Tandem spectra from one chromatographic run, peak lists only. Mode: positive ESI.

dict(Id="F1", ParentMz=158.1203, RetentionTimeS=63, ms2=[(95.084, 712), (97.969, 731), (123.076, 1000), (141.962, 692)])

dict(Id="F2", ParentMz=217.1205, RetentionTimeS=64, ms2=[(136.996, 770), (169.983, 885), (173.050, 656), (174.991, 820), (176.927, 738), (177.004, 754), (215.118, 1000)])

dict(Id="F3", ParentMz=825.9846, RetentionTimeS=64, ms2=[(246.919, 741), (301.916, 655), (375.941, 586), (555.730, 758), (584.803, 845), (739.229, 707), (769.058, 655), (792.419, 862), (823.029, 1000), (823.417, 637)])

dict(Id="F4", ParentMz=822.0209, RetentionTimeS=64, ms2=[(414.782, 692), (430.311, 554), (451.907, 692), (525.718, 584), (629.076, 569), (668.853, 584), (680.388, 831), (772.765, 569), (800.421, 554), (822.022, 1000)])

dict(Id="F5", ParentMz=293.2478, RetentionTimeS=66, ms2=[(101.060, 224), (130.126, 241), (157.083, 500), (160.066, 197), (160.131, 1000), (160.154, 211), (273.217, 237), (274.228, 197), (291.123, 202), (291.221, 338)])

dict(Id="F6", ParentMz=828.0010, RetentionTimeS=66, ms2=[(228.912, 347), (234.013, 327), (250.921, 333), (263.910, 380), (278.856, 373), (318.991, 360), (404.840, 307), (415.994, 300), (470.926, 293), (825.969, 1000)])

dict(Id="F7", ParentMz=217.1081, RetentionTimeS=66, ms2=[(95.082, 863), (113.958, 765), (115.005, 882), (140.949, 784), (144.905, 1000), (146.962, 804), (158.917, 765), (174.947, 804), (176.929, 980), (199.096, 765)])

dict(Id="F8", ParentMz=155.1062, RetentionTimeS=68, ms2=[(95.276, 442), (95.612, 209), (95.723, 256), (128.104, 1000)])

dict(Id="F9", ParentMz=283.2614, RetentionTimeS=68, ms2=[(187.999, 677), (189.051, 677), (191.188, 839), (244.237, 839), (261.237, 758), (264.227, 742), (265.215, 774), (266.918, 871), (269.078, 1000), (283.259, 693)])

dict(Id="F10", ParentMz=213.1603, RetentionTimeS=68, ms2=[(128.104, 505), (136.922, 656), (141.006, 570), (154.949, 538), (160.945, 538), (171.071, 656), (193.001, 1000), (196.003, 559), (198.132, 495), (213.159, 473)])

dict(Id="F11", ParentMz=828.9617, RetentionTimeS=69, ms2=[(153.048, 287), (163.030, 218), (342.878, 319), (561.071, 218), (652.034, 245), (698.280, 340), (754.455, 330), (825.964, 1000), (826.431, 207), (826.964, 309)])

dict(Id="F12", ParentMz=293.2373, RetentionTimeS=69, ms2=[(142.115, 684), (147.032, 545), (160.132, 1000), (179.059, 595), (187.024, 595), (234.884, 684), (237.005, 633), (273.210, 582), (291.116, 532), (291.227, 899)])

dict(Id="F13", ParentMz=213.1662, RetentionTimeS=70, ms2=[(100.112, 648), (125.985, 859), (128.982, 690), (131.923, 634), (172.979, 648), (173.162, 789), (194.155, 1000), (195.125, 817), (200.993, 690), (211.020, 606)])

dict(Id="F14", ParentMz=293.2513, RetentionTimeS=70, ms2=[(98.099, 565), (140.106, 435), (142.121, 500), (159.126, 454), (203.132, 389), (208.981, 509), (209.036, 435), (273.215, 1000), (274.217, 500), (279.142, 389)])

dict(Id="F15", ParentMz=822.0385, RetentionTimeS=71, ms2=[(431.269, 963), (460.893, 759), (474.916, 1000), (478.896, 574), (620.967, 500), (644.763, 833), (685.363, 592), (693.925, 667), (707.951, 759), (713.521, 888)])

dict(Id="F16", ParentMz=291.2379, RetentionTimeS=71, ms2=[(78.102, 167), (129.045, 167), (160.133, 1000), (161.134, 188), (221.116, 181), (250.981, 167), (273.213, 550), (274.226, 213), (275.226, 209), (289.099, 163)])

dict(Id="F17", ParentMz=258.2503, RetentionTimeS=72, ms2=[(104.077, 873), (117.089, 636), (162.905, 673), (167.893, 691), (197.189, 891), (198.933, 909), (212.937, 836), (219.005, 855), (238.210, 746), (258.248, 1000)])

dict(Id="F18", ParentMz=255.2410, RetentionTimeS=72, ms2=[(120.957, 1000), (183.177, 967), (193.119, 967), (193.989, 524), (201.176, 787), (205.176, 754), (217.946, 721), (219.123, 558), (237.219, 590), (240.151, 738)])

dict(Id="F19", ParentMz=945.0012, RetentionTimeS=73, ms2=[(538.370, 761), (551.927, 761), (596.223, 978), (619.911, 848), (623.299, 826), (722.809, 1000), (774.867, 739), (810.902, 761), (812.830, 913), (868.384, 1000)])

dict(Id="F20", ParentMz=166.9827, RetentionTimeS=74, ms2=[(98.954, 504), (113.095, 413), (121.082, 514), (126.947, 422), (128.021, 504), (132.007, 413), (147.992, 413), (148.991, 550), (149.044, 449), (149.969, 1000)])

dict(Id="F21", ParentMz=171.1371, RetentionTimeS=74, ms2=[(100.078, 1000), (123.078, 672), (125.978, 776), (129.022, 1000), (131.998, 655), (135.109, 689), (144.001, 759), (153.047, 569), (155.973, 414)])

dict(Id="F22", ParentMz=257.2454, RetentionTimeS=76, ms2=[(136.994, 312), (209.154, 233), (212.125, 256), (215.211, 233), (219.211, 250), (235.091, 284), (239.050, 233), (239.148, 239), (239.237, 233), (257.247, 1000)])

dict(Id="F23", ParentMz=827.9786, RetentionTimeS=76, ms2=[(182.970, 146), (185.953, 154), (315.900, 205), (353.923, 141), (356.913, 146), (472.918, 146), (581.944, 178), (682.506, 133), (717.464, 136), (825.968, 1000)])

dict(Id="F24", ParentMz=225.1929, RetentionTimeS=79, ms2=[(96.940, 417), (128.948, 408), (143.960, 392), (144.919, 325), (145.928, 342), (161.092, 392), (168.902, 333), (177.051, 350), (182.982, 375), (186.950, 1000)])

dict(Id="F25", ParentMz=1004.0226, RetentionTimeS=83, ms2=[(574.793, 330), (663.741, 312), (823.884, 286), (887.397, 428), (921.974, 322), (921.990, 286), (933.868, 482), (943.992, 1000), (944.977, 706), (1000.813, 384)])

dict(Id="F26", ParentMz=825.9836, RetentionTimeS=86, ms2=[(186.024, 774), (186.991, 620), (263.908, 718), (266.896, 930), (321.241, 634), (337.900, 1000), (357.910, 747), (581.924, 887), (679.769, 747), (698.974, 648)])

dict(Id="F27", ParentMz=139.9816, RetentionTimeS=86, ms2=[(97.959, 539), (121.968, 1000), (138.088, 588)])

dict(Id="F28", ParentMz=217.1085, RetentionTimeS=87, ms2=[(135.082, 964), (140.909, 678), (174.934, 1000), (177.900, 910), (177.974, 625), (194.943, 875), (201.191, 518), (214.004, 678)])

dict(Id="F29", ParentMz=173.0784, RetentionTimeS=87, ms2=[(109.103, 265), (116.025, 318), (129.115, 344), (132.009, 444), (149.052, 146), (149.107, 53), (155.107, 232), (156.962, 318), (171.059, 358), (173.075, 1000)])

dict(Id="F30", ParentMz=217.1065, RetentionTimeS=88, ms2=[(105.068, 128), (126.999, 103), (129.013, 110), (152.966, 105), (176.940, 119), (176.964, 101), (194.971, 110), (199.951, 128), (215.084, 133), (217.103, 1000)])

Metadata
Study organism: Homo sapiens
Instrument: maXis
Preparation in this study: Moist swabs (50% ethanol), extracted in ethanol-water (1:1); reverse-phase C18 LC, ESI positive, Bruker maXis Impact MS/MS.
Study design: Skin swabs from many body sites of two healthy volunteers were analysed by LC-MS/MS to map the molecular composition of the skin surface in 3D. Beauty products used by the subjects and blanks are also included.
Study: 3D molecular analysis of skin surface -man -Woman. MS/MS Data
